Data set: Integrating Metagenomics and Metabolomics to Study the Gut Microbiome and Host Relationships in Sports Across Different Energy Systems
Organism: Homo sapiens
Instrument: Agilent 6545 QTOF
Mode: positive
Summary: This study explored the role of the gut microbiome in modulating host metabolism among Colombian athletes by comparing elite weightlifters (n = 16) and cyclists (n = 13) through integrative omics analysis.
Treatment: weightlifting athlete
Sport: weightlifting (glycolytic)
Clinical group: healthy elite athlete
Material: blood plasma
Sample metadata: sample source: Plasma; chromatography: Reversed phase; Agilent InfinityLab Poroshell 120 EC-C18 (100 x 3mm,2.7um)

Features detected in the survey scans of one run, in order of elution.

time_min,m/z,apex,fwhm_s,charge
12.97,121.072,1.3e3,11,-
12.99,263.237,1.4e3,28,-
13.00,661.453,2.3e3,8,1
13.00,84.946,1.7e3,30,-
13.00,416.368,1.3e3,8,-
13.02,406.330,1.5e3,31,-
13.04,312.363,8.1e3,6,1
13.04,454.389,5.9e3,3,-
13.04,232.170,4.8e3,5,-
13.04,163.112,3.7e3,6,-
13.04,577.406,2.3e3,6,-
13.04,79.938,1.6e3,17,-
13.04,311.164,1.5e3,9,-
13.04,445.332,1.4e3,10,-
13.05,400.380,8.4e3,6,1
13.05,617.427,2.9e3,10,1
13.05,295.227,1.4e3,12,-
13.05,139.112,1.4e3,17,-
13.05,75.954,1.3e3,27,-
13.05,336.325,1.3e3,10,-
13.05,311.294,1.3e3,7,-
13.07,468.390,5.8e3,7,1
13.07,575.284,4.7e3,7,1
13.07,473.346,4.1e3,4,-
13.07,451.364,1.4e3,8,-
13.09,908.507,2.0e3,15,1
13.09,381.207,1.6e3,6,-
13.10,573.400,3.5e3,10,1
13.10,531.367,2.2e3,5,1
13.10,118.967,2.1e3,17,-
13.10,337.168,1.5e3,10,-
13.10,133.101,1.4e3,9,-
13.10,140.068,1.3e3,13,-
13.10,74.938,1.2e3,47,-
13.12,504.307,5.2e3,4,-
13.12,473.357,3.6e3,4,-
13.12,483.369,2.5e3,6,-
13.12,249.185,2.5e3,6,-
13.12,880.478,2.3e3,27,1
13.12,291.232,2.3e3,16,-
13.12,191.144,2.3e3,6,-
13.12,223.169,1.7e3,8,-
13.12,338.377,1.4e3,43,-
13.12,230.248,1.3e3,10,-
13.12,147.080,1.3e3,9,-
13.12,114.091,1.2e3,33,-
13.12,860.499,1.2e3,36,-
13.12,522.357,1.2e3,20,-
13.13,341.305,7.8e3,5,1
13.13,279.232,6.5e3,6,1
13.13,529.376,3.9e3,13,-
13.13,464.313,3.3e3,4,-
13.13,619.491,3.2e3,11,-
13.13,341.289,2.7e3,6,-
13.13,548.407,2.6e3,14,-
13.13,165.091,2.4e3,11,-
13.13,247.205,2.1e3,14,-
13.13,505.351,2.0e3,7,-
13.13,416.365,1.7e3,12,-
13.13,323.277,1.7e3,11,-
13.13,135.080,1.6e3,14,-
13.13,247.169,1.6e3,4,-
13.13,95.086,1.5e3,22,-
13.13,315.179,1.4e3,8,-
13.13,221.154,1.3e3,5,-
13.13,465.356,1.2e3,9,-
13.15,360.290,6.8e3,5,-
13.15,221.191,2.1e3,6,-
13.15,477.356,1.6e3,4,-
13.15,421.332,1.5e3,7,-
13.15,98.972,1.5e3,64,-
13.15,781.616,1.2e3,14,-
13.15,212.238,1.2e3,15,-
13.15,503.335,1.2e3,7,-
13.17,512.416,7.0e3,6,1
13.17,485.350,3.7e3,11,1
13.17,619.310,2.8e3,4,-
13.17,517.370,1.7e3,5,-
13.17,769.556,1.4e3,11,-
13.18,121.064,3.7e3,84,-
13.18,349.274,3.6e3,3,-
13.18,331.264,3.1e3,6,-
13.18,414.322,2.7e3,6,-
13.18,397.296,2.3e3,15,-
13.18,71.086,1.2e3,13,-
13.20,441.322,3.9e3,9,1
13.20,592.471,2.0e3,28,-
13.20,271.154,1.7e3,14,-
13.20,503.255,1.6e3,5,-
13.20,683.441,1.5e3,6,-
13.20,530.377,1.3e3,20,-
13.20,773.620,1.2e3,19,-
13.20,681.932,1.2e3,4,-
13.22,623.292,8.2e3,5,1
13.22,487.280,8.1e3,6,1
13.22,814.012,6.3e3,3,2
13.22,869.373,5.7e3,6,1
13.22,812.511,4.7e3,4,-
13.22,797.536,4.5e3,5,2
13.22,125.000,4.4e3,6,-
